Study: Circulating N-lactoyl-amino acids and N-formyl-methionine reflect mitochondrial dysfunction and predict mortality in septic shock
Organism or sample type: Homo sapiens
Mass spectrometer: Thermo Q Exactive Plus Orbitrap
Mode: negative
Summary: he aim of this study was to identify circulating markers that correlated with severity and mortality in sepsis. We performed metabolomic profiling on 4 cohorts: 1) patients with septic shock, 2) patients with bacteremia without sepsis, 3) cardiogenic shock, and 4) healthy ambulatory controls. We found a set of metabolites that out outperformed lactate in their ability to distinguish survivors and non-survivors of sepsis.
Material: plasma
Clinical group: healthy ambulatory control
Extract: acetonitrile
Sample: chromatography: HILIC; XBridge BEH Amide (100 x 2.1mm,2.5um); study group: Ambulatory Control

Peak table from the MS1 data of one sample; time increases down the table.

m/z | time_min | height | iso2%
154.062 | 2.64 | 6.9e4 | -
199.007 | 2.64 | 6.5e4 | -
71.050 | 2.64 | 4.5e4 | -
173.004 | 2.64 | 4.3e4 | -
245.093 | 2.64 | 4.1e4 | -
108.022 | 2.64 | 4.1e4 | -
413.180 | 2.64 | 4.0e4 | -
242.104 | 2.64 | 3.9e4 | -
152.072 | 2.64 | 3.8e4 | -
210.932 | 2.64 | 3.6e4 | -
198.065 | 2.64 | 3.5e4 | -
215.031 | 2.64 | 3.5e4 | -
136.991 | 2.64 | 3.5e4 | -
553.326 | 2.64 | 3.3e4 | -
245.140 | 2.64 | 3.1e4 | -
484.284 | 2.64 | 2.9e4 | -
842.590 | 2.64 | 2.8e4 | -
118.041 | 2.66 | 3.0e5 | -
203.129 | 2.66 | 2.7e5 | -
131.035 | 2.66 | 2.1e5 | -
158.046 | 2.66 | 1.1e5 | -
137.036 | 2.66 | 9.9e4 | -
208.935 | 2.66 | 7.5e4 | -
183.061 | 2.66 | 6.9e4 | -
173.082 | 2.66 | 6.5e4 | -
117.051 | 2.66 | 5.5e4 | -
287.072 | 2.66 | 5.1e4 | -
118.927 | 2.66 | 3.4e4 | -
269.249 | 2.66 | 3.4e4 | -
495.199 | 2.66 | 2.9e4 | -
155.108 | 2.66 | 2.9e4 | -
213.017 | 2.68 | 4.3e5 | 33
219.037 | 2.68 | 3.6e5 | -
84.009 | 2.68 | 2.1e5 | -
221.035 | 2.68 | 1.2e5 | -
177.041 | 2.68 | 1.1e5 | -
142.996 | 2.68 | 4.5e4 | -
164.002 | 2.68 | 4.4e4 | -
210.044 | 2.68 | 2.9e4 | -
118.059 | 2.71 | 4.6e5 | -
209.068 | 2.71 | 4.4e5 | -
269.151 | 2.71 | 1.1e5 | -
125.024 | 2.71 | 1.1e5 | -
361.089 | 2.71 | 9.6e4 | -
140.047 | 2.71 | 8.7e4 | -
87.036 | 2.71 | 8.6e4 | -
165.078 | 2.71 | 4.9e4 | -
155.007 | 2.71 | 3.3e4 | -
295.808 | 2.71 | 3.0e4 | -
87.012 | 2.73 | 1.5e5 | -
349.202 | 2.73 | 1.2e5 | -
511.302 | 2.73 | 4.4e4 | -
117.014 | 2.73 | 4.2e4 | -
204.051 | 2.73 | 3.5e4 | -
142.917 | 2.73 | 3.5e4 | -
228.028 | 2.73 | 3.4e4 | -
265.057 | 2.73 | 3.0e4 | -
227.087 | 2.75 | 1.9e5 | -
570.341 | 2.75 | 1.4e5 | -
86.982 | 2.75 | 9.5e4 | -
339.002 | 2.75 | 5.7e4 | -
317.099 | 2.75 | 5.2e4 | -
184.098 | 2.75 | 5.2e4 | -
151.993 | 2.75 | 3.6e4 | -
589.262 | 2.75 | 3.4e4 | -
140.919 | 2.75 | 3.2e4 | -
205.040 | 2.75 | 3.1e4 | -
260.064 | 2.75 | 3.0e4 | -
221.067 | 2.77 | 5.2e5 | -
161.046 | 2.77 | 4.1e5 | -
197.022 | 2.77 | 2.6e5 | -
125.036 | 2.77 | 2.2e5 | -
165.092 | 2.77 | 1.1e5 | -
203.043 | 2.77 | 1.0e5 | -
199.019 | 2.77 | 9.5e4 | -
205.035 | 2.77 | 7.0e4 | -
337.004 | 2.77 | 6.1e4 | -
349.242 | 2.77 | 4.0e4 | -
394.172 | 2.77 | 3.0e4 | -
257.078 | 2.79 | 5.5e5 | -
197.007 | 2.79 | 2.6e5 | -
203.027 | 2.79 | 1.8e5 | -
99.045 | 2.79 | 9.4e4 | -
218.989 | 2.79 | 5.7e4 | -
224.041 | 2.79 | 4.4e4 | -
148.983 | 2.79 | 4.3e4 | -
199.038 | 2.79 | 4.3e4 | -
345.094 | 2.79 | 3.7e4 | -
348.104 | 2.79 | 3.2e4 | -
320.074 | 2.81 | 2.9e5 | -
119.068 | 2.81 | 3.3e4 | -
249.062 | 2.81 | 2.8e4 | -
200.017 | 2.83 | 4.2e5 | -
128.035 | 2.83 | 2.9e5 | -
436.136 | 2.83 | 2.1e5 | -
261.074 | 2.83 | 6.7e4 | -
90.010 | 2.83 | 5.8e4 | -
227.054 | 2.83 | 2.9e4 | -
143.108 | 2.85 | 6.2e5 | -
133.051 | 2.85 | 3.3e5 | -
147.977 | 2.85 | 6.3e4 | -
340.104 | 2.85 | 5.2e4 | -
215.990 | 2.85 | 4.4e4 | -
106.041 | 2.88 | 4.9e5 | -
131.071 | 2.88 | 4.7e5 | -
109.041 | 2.88 | 2.5e5 | -
134.036 | 2.88 | 1.1e5 | -
163.062 | 2.88 | 9.5e4 | -
122.036 | 2.88 | 9.5e4 | -
111.009 | 2.88 | 9.3e4 | -
120.057 | 2.88 | 6.7e4 | -
130.041 | 2.88 | 6.7e4 | -
117.060 | 2.88 | 6.3e4 | -
123.056 | 2.88 | 4.9e4 | -
107.025 | 2.88 | 4.7e4 | -
117.098 | 2.88 | 4.0e4 | -
212.981 | 2.88 | 3.3e4 | -
119.025 | 2.88 | 3.2e4 | -
123.020 | 2.88 | 2.9e4 | -
245.232 | 2.88 | 2.8e4 | -
169.012 | 2.90 | 2.2e5 | -
291.059 | 2.90 | 5.9e4 | -
144.967 | 2.90 | 5.6e4 | -
277.976 | 2.90 | 5.2e4 | -
151.997 | 2.90 | 4.6e4 | -
225.009 | 2.90 | 3.9e4 | -
201.036 | 2.90 | 3.6e4 | -
127.001 | 2.92 | 1.9e5 | -
172.022 | 2.92 | 1.9e5 | -
221.999 | 2.92 | 8.9e4 | -
260.054 | 2.92 | 8.8e4 | -
288.049 | 2.92 | 8.6e4 | -
357.110 | 2.92 | 5.5e4 | -
362.119 | 2.92 | 2.8e4 | -
263.029 | 2.94 | 2.6e5 | -
130.011 | 2.94 | 1.2e5 | -
167.108 | 2.94 | 7.3e4 | -
300.040 | 2.94 | 5.5e4 | -
240.025 | 2.94 | 4.2e4 | -
155.071 | 2.94 | 3.9e4 | -
217.089 | 2.94 | 3.4e4 | -
200.033 | 2.96 | 3.0e5 | -
379.091 | 2.96 | 8.9e4 | -
356.099 | 2.96 | 3.8e4 | -
190.965 | 2.96 | 3.5e4 | -
151.061 | 2.98 | 5.2e5 | -
154.000 | 2.98 | 1.2e5 | -
190.994 | 2.98 | 8.7e4 | -
149.082 | 2.98 | 5.9e4 | -
284.089 | 3.00 | 9.4e4 | -
194.004 | 3.00 | 7.0e4 | -
91.040 | 3.00 | 4.5e4 | -
262.033 | 3.00 | 4.0e4 | -
182.989 | 3.00 | 4.0e4 | -
178.041 | 3.00 | 3.8e4 | -
222.937 | 3.02 | 3.1e4 | -
257.992 | 3.02 | 3.0e4 | -
147.066 | 3.05 | 8.9e4 | -
118.918 | 3.05 | 2.8e4 | -
156.991 | 3.07 | 2.8e5 | -
146.966 | 3.07 | 1.4e5 | -
153.067 | 3.07 | 8.8e4 | -
216.034 | 3.07 | 5.8e4 | -
213.002 | 3.07 | 4.3e4 | -
101.981 | 3.07 | 4.0e4 | -
84.029 | 3.07 | 3.9e4 | -
663.231 | 3.07 | 3.6e4 | -
142.992 | 3.07 | 3.5e4 | -
183.986 | 3.07 | 3.1e4 | -
223.020 | 3.07 | 2.9e4 | -
124.002 | 3.09 | 2.0e5 | -
245.130 | 3.09 | 5.8e4 | -
275.997 | 3.09 | 4.3e4 | -
135.012 | 3.09 | 3.3e4 | -
407.280 | 3.09 | 2.9e4 | -
92.928 | 3.11 | 6.4e5 | -
236.010 | 3.11 | 2.0e5 | -
422.121 | 3.11 | 1.6e5 | -
192.990 | 3.11 | 1.2e5 | -
238.007 | 3.11 | 7.6e4 | -
74.962 | 3.11 | 7.5e4 | -
297.051 | 3.11 | 4.1e4 | -
306.058 | 3.13 | 4.1e5 | -
119.947 | 3.13 | 1.9e5 | -
435.089 | 3.13 | 1.6e5 | -
121.944 | 3.13 | 6.3e4 | -
239.010 | 3.13 | 4.4e4 | -
262.620 | 3.13 | 4.2e4 | -
506.265 | 3.13 | 3.7e4 | -
127.004 | 3.13 | 3.4e4 | -
322.988 | 3.15 | 6.8e4 | -
324.986 | 3.15 | 5.5e4 | -
135.067 | 3.15 | 4.1e4 | -
288.922 | 3.17 | 6.8e5 | -
286.925 | 3.17 | 6.6e5 | -
142.066 | 3.17 | 4.6e5 | -
250.949 | 3.17 | 2.9e5 | -
290.919 | 3.17 | 2.0e5 | -
337.041 | 3.17 | 1.7e5 | -
443.075 | 3.17 | 1.7e5 | -
